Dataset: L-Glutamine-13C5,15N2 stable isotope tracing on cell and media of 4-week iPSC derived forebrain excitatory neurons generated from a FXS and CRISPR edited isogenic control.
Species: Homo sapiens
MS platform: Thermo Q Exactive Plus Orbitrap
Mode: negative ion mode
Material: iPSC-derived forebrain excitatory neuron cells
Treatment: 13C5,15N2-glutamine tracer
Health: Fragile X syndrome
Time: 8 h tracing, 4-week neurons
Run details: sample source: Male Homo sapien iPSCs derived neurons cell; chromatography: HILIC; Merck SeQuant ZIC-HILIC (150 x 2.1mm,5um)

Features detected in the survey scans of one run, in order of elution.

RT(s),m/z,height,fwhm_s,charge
395,121.003,1.4e5,7,-
395,164.065,1.4e5,10,-
395,131.060,1.3e5,9,-
395,278.116,1.3e5,51,-
395,123.066,1.3e5,16,-
395,92.013,1.3e5,10,-
395,198.041,1.2e5,13,-
395,215.105,1.2e5,7,-
395,235.083,1.1e5,4,-
395,139.061,1.1e5,7,-
395,163.070,1.1e5,11,-
395,232.120,1.0e5,4,-
395,211.062,1.0e5,7,-
397,466.103,2.9e5,13,1
397,144.019,2.0e5,38,-
397,171.030,1.5e5,14,-
397,168.077,1.2e5,10,-
398,217.084,1.3e5,16,-
398,168.041,1.0e5,6,-
398,686.250,2.2e5,10,-
399,405.115,6.8e5,11,1
399,253.091,4.0e5,7,-
399,563.229,2.3e5,14,-
399,119.072,1.8e5,10,-
399,239.140,1.3e5,86,-
399,154.086,1.0e5,23,-
400,304.981,1.4e5,14,-
401,685.247,6.0e5,9,-
401,208.993,4.6e5,11,-
401,180.057,3.0e5,10,-
401,378.097,2.8e5,13,1
401,472.230,2.1e5,9,1
401,156.066,1.1e5,14,-
401,545.176,8.7e5,11,1
401,294.099,1.7e5,11,-
401,335.100,1.6e5,14,-
401,523.194,1.2e5,11,1
401,456.131,1.2e5,7,1
401,262.039,1.1e5,11,-
402,282.099,2.2e5,13,-
402,403.173,2.1e5,9,1
402,197.083,2.1e5,17,-
402,207.996,1.4e5,7,-
402,324.109,1.2e5,11,-
404,133.040,8.6e5,18,-
404,93.033,6.4e5,103,-
404,119.060,6.3e5,30,-
404,163.039,6.2e5,14,-
404,204.089,5.9e5,93,-
404,117.020,5.9e5,16,-
404,212.056,5.8e5,7,-
404,228.089,5.7e5,17,-
404,147.030,5.6e5,18,-
404,142.040,4.9e5,17,-
404,211.073,4.7e5,18,-
404,158.071,4.4e5,20,-
404,391.155,4.3e5,14,-
404,115.029,4.2e5,18,-
404,150.055,4.1e5,19,-
404,255.100,4.0e5,16,-
404,172.051,4.0e5,17,-
404,243.100,3.9e5,16,-
404,143.035,3.3e5,17,-
404,586.180,3.2e5,13,1
404,229.084,3.2e5,18,-
404,224.094,3.1e5,18,1
404,219.088,3.0e5,17,-
404,132.039,2.8e5,17,-
404,286.971,2.7e5,13,-
404,227.104,2.6e5,3,-
404,223.073,2.6e5,6,-
404,201.089,2.5e5,16,-
404,267.100,2.4e5,18,-
404,181.063,2.2e5,13,-
404,108.032,2.2e5,17,-
404,221.104,2.1e5,29,-
404,249.089,2.1e5,4,-
404,215.093,2.1e5,20,-
404,119.043,2.0e5,4,-
404,181.051,2.0e5,21,-
404,264.100,2.0e5,4,-
404,186.067,2.0e5,17,-
404,256.084,1.9e5,3,-
404,174.041,1.8e5,23,-
404,207.051,1.8e5,39,-
404,266.116,1.8e5,17,-
404,107.049,1.7e5,16,-
404,131.060,1.7e5,7,-
404,227.093,1.7e5,4,-
404,121.059,1.6e5,17,-
404,259.095,1.6e5,6,-
404,188.046,1.6e5,9,-
404,149.071,1.6e5,17,-
404,231.088,1.6e5,6,-
404,242.068,1.5e5,4,-
404,253.121,1.4e5,17,-
404,123.044,1.4e5,20,-
404,208.062,1.4e5,26,-
404,189.089,1.4e5,14,-
404,229.073,1.3e5,20,-
404,238.085,1.3e5,17,-
404,176.065,1.3e5,6,-
404,122.054,1.3e5,13,-
404,129.045,1.3e5,16,-
404,245.079,1.3e5,6,-
404,109.028,1.3e5,9,-
404,134.054,1.3e5,16,-
404,174.030,1.2e5,6,-
404,245.116,1.2e5,6,-
404,84.044,1.1e5,6,-
404,235.083,1.0e5,4,-
404,248.115,1.0e5,4,-
404,361.141,3.6e5,9,1
405,186.086,4.7e5,14,-
405,119.049,4.2e5,13,-
405,440.148,4.2e5,9,1
405,134.060,3.8e5,17,-
405,328.046,3.2e5,7,-
405,171.102,1.7e5,86,-
405,596.214,1.6e5,11,1
405,292.140,1.6e5,14,-
405,385.128,1.2e5,14,-
405,329.030,1.1e5,11,-
405,137.023,1.0e5,9,-
405,399.097,5.7e5,13,1
405,564.184,1.7e5,13,1
405,497.173,1.2e5,7,1
407,235.075,1.2e5,16,-
407,336.899,1.2e5,14,-
407,265.148,1.8e5,37,-
408,202.048,9.8e5,24,-
408,384.126,9.4e5,13,-
408,106.980,5.6e5,60,-
408,170.996,4.2e5,30,-
408,325.185,3.8e5,68,-
408,311.169,3.3e5,76,1
408,182.070,2.5e5,13,-
408,440.178,2.1e5,13,-
408,169.097,2.0e5,81,-
408,522.183,1.5e5,13,-
408,83.012,1.5e5,43,-
408,116.927,1.1e5,6,-
409,456.143,3.3e5,7,1
409,194.083,2.0e5,11,-
409,265.044,1.6e5,15,-
409,143.070,1.4e5,74,-
409,176.071,1.4e5,17,-
410,405.104,2.8e5,17,-
411,121.028,9.0e5,46,-
411,117.020,3.2e5,6,-
411,158.060,1.5e5,26,-
411,146.024,1.4e5,36,-
411,312.110,1.3e5,11,-
411,163.050,1.3e5,21,-
411,132.044,1.0e5,6,-
412,203.051,1.0e5,9,-
414,171.138,2.4e5,149,-
414,242.041,2.3e5,10,1
414,151.039,1.3e5,37,-
415,214.073,8.6e5,30,-
415,117.020,6.8e5,4,-
415,225.089,6.5e5,5,-
415,205.073,5.4e5,11,-
415,158.035,4.9e5,10,-
415,178.061,4.8e5,13,-
415,243.100,4.1e5,5,-
415,226.073,3.6e5,4,-
415,176.057,3.6e5,11,-
415,143.035,3.6e5,24,-
415,230.104,3.5e5,6,-
415,98.035,3.3e5,26,-
415,229.084,3.3e5,5,-
415,241.084,3.3e5,5,1
415,232.084,3.3e5,4,-
415,180.077,3.3e5,6,-
415,154.061,3.2e5,77,-
415,252.100,2.7e5,4,-
415,251.105,2.6e5,5,1
415,222.077,2.6e5,17,-
415,76.987,2.6e5,7,-
415,230.068,2.5e5,6,-
415,227.105,2.5e5,5,-
415,240.089,2.5e5,6,-
415,269.116,2.3e5,5,-
415,146.046,2.2e5,10,-
415,227.068,2.1e5,4,-
415,244.084,2.1e5,6,-
415,141.020,2.1e5,9,-
415,257.116,2.1e5,5,-
415,160.070,2.0e5,24,-
415,182.056,2.0e5,7,-
415,108.032,1.9e5,26,-
415,126.030,1.9e5,26,-
415,282.111,1.9e5,7,-
415,155.045,1.8e5,26,-
415,226.109,1.8e5,3,-
415,197.058,1.8e5,29,-
415,194.057,1.8e5,6,-
415,170.072,1.7e5,30,-
415,258.100,1.7e5,11,-
415,119.035,1.7e5,13,-
415,171.040,1.7e5,9,-
415,96.044,1.6e5,29,-
415,152.082,1.6e5,10,-
415,221.068,1.6e5,4,-
415,100.003,1.6e5,24,-
415,192.088,1.6e5,7,-
415,151.070,1.5e5,11,-
415,176.093,1.5e5,7,-
415,271.095,1.4e5,13,-
415,190.081,1.4e5,19,-
415,245.079,1.4e5,4,-
415,280.095,1.3e5,4,-
415,268.096,1.3e5,11,-
415,238.085,1.2e5,7,-
415,270.111,1.2e5,5,-
415,250.085,1.1e5,6,-
415,256.095,1.1e5,5,-
415,110.071,1.1e5,29,-
415,92.013,1.1e5,9,-
415,84.044,1.0e5,9,-
415,167.045,1.0e5,7,-
417,190.062,2.5e5,30,-
417,121.059,2.1e5,7,-
417,139.014,1.6e5,16,-
417,107.060,1.4e5,41,-
417,131.060,1.2e5,9,-
417,360.131,1.2e5,16,-
417,123.066,1.2e5,9,-
419,120.065,2.2e5,14,-
419,173.957,1.6e5,14,-
419,298.130,1.5e5,12,1
421,254.105,6.5e5,22,1
421,152.072,2.3e5,11,-
421,118.050,1.7e5,17,-
421,222.098,1.5e5,13,-
421,162.959,1.1e5,11,-
424,202.073,9.4e5,14,-
424,225.089,5.6e5,5,1
424,228.089,5.1e5,13,-
424,94.003,4.7e5,6,-
424,117.020,4.5e5,7,-
424,176.046,3.7e5,26,-
424,182.046,3.6e5,30,-
424,203.057,3.2e5,20,-
424,232.084,3.2e5,5,-
424,185.046,3.1e5,31,-
424,104.024,2.9e5,7,-
424,226.073,2.8e5,13,-
424,239.105,2.7e5,13,-
424,241.084,2.7e5,13,-
424,79.029,2.4e5,9,-
424,94.040,2.2e5,14,-
424,230.068,2.1e5,19,-
424,192.077,2.1e5,14,-
424,252.100,2.0e5,11,-
424,141.030,2.0e5,20,-
424,189.041,1.9e5,16,-
424,84.019,1.9e5,6,-
424,167.057,1.8e5,27,-
424,136.014,1.8e5,11,-
424,259.074,1.7e5,3,-
424,206.068,1.6e5,13,-
424,215.057,1.5e5,29,-
424,100.984,1.5e5,31,-
424,164.057,1.5e5,7,-
424,231.100,1.4e5,13,-
424,271.095,1.4e5,5,-
424,199.098,1.3e5,7,-
424,165.066,1.3e5,31,-
424,84.044,1.3e5,6,-
424,268.096,1.3e5,8,-
424,126.055,1.3e5,27,-
424,123.066,1.3e5,11,-
424,143.045,1.2e5,9,-
424,417.155,1.2e5,4,-
424,285.111,1.1e5,4,-
424,226.084,1.1e5,8,-
424,241.121,1.1e5,4,-
424,181.073,1.1e5,6,-
424,221.068,1.0e5,4,-
425,296.102,6.2e5,11,1
425,367.105,1.9e5,9,1
425,72.992,1.4e5,24,-
427,338.004,3.1e5,6,1
427,344.102,3.0e5,6,1
427,283.030,1.2e5,11,-
427,156.066,1.0e5,13,-
427,351.067,2.4e5,6,1
427,260.980,1.3e5,7,-
427,258.982,1.1e5,7,-
428,163.024,4.4e5,24,-
428,172.097,1.8e5,19,-
428,186.020,1.7e5,7,-
428,103.002,1.7e5,11,-
429,80.915,4.6e5,14,-
429,322.058,1.7e5,6,-
429,166.034,1.5e5,11,-
431,137.035,4.5e5,4,-
431,78.917,3.6e5,16,-
431,322.083,3.3e5,9,-
431,76.003,3.3e5,6,-
431,221.997,2.3e5,7,-
431,197.083,1.8e5,19,-
431,269.116,1.8e5,13,-
431,181.051,1.5e5,13,-
431,119.035,1.4e5,7,-
431,188.082,1.3e5,17,-
431,73.016,1.3e5,6,-
431,195.067,1.0e5,17,-
431,194.056,1.0e5,6,-
431,328.045,3.0e5,5,-
431,257.819,1.6e5,4,-
431,255.822,1.6e5,3,-
432,229.084,2.6e5,13,-
432,267.100,2.0e5,13,-
432,91.039,1.8e5,101,-
432,174.030,1.3e5,6,-
434,309.064,9.9e5,7,1
434,293.049,6.0e5,7,1
434,323.060,2.5e5,7,1
434,143.070,1.6e5,19,-
434,201.801,1.4e5,10,-
434,194.985,1.3e5,6,-
434,308.067,2.2e5,7,-
435,192.988,4.9e5,9,-
435,271.067,3.6e5,4,-
435,313.024,2.8e5,7,-
435,411.106,1.4e5,9,1
435,256.095,1.1e5,7,-
437,334.992,3.0e5,9,1
437,132.867,2.6e5,24,-
437,169.833,1.5e5,9,-
437,167.835,1.2e5,9,-
437,529.162,3.5e5,8,1
437,383.027,1.0e5,6,-
438,122.975,8.8e5,21,-
438,94.003,5.8e5,11,-
438,209.060,4.9e5,11,-
438,137.046,4.6e5,13,-
438,122.071,2.8e5,11,-
438,223.073,2.5e5,3,-
438,178.072,2.3e5,10,-
438,168.041,2.3e5,9,-
438,244.084,2.2e5,13,-
438,167.057,2.1e5,11,-
438,227.069,2.0e5,6,-
438,123.030,1.9e5,10,-
438,194.996,1.9e5,7,-
438,72.992,1.7e5,7,-
438,170.832,1.6e5,7,-
438,176.065,1.6e5,9,-
438,225.054,1.4e5,4,-
438,252.065,1.1e5,4,-
438,243.065,1.1e5,13,-
438,250.085,1.1e5,4,-
438,156.066,1.1e5,9,-
438,229.049,1.1e5,4,-
439,135.035,5.5e5,7,-
439,269.014,2.5e5,8,-
439,325.095,2.2e5,9,-
439,315.985,2.2e5,7,-
439,384.050,1.8e5,10,1
439,135.079,1.8e5,10,-
439,424.127,1.6e5,7,-
439,394.959,1.2e5,7,-
439,362.028,1.2e5,10,-
440,238.007,6.5e5,6,-
440,328.169,1.5e5,13,1
440,240.003,1.1e5,6,-
441,206.049,8.7e5,7,1
441,218.103,4.6e5,10,-
441,209.934,4.3e5,10,-
441,362.069,3.5e5,7,-
441,163.839,3.3e5,11,-
441,110.060,2.7e5,9,-
441,323.038,2.2e5,10,-
441,162.841,1.9e5,7,-
441,152.883,1.7e5,11,-
441,211.931,1.6e5,7,-
441,364.066,1.6e5,6,-
441,360.031,1.5e5,6,-
441,194.082,1.5e5,9,-
441,406.903,1.4e5,11,-
441,347.009,1.0e5,6,-
441,330.919,5.7e5,7,1
441,258.921,3.4e5,9,-
441,329.923,1.6e5,9,-
442,288.909,6.7e5,9,-
442,198.954,6.6e5,9,-
442,312.909,6.5e5,8,1
442,172.957,6.3e5,10,-
442,246.057,3.3e5,11,-
442,276.932,3.3e5,7,-
442,165.836,3.1e5,11,-
442,336.899,2.2e5,8,-
442,335.043,2.1e5,13,-
442,233.924,2.1e5,7,-
442,257.116,2.0e5,5,-
442,214.048,2.0e5,6,-
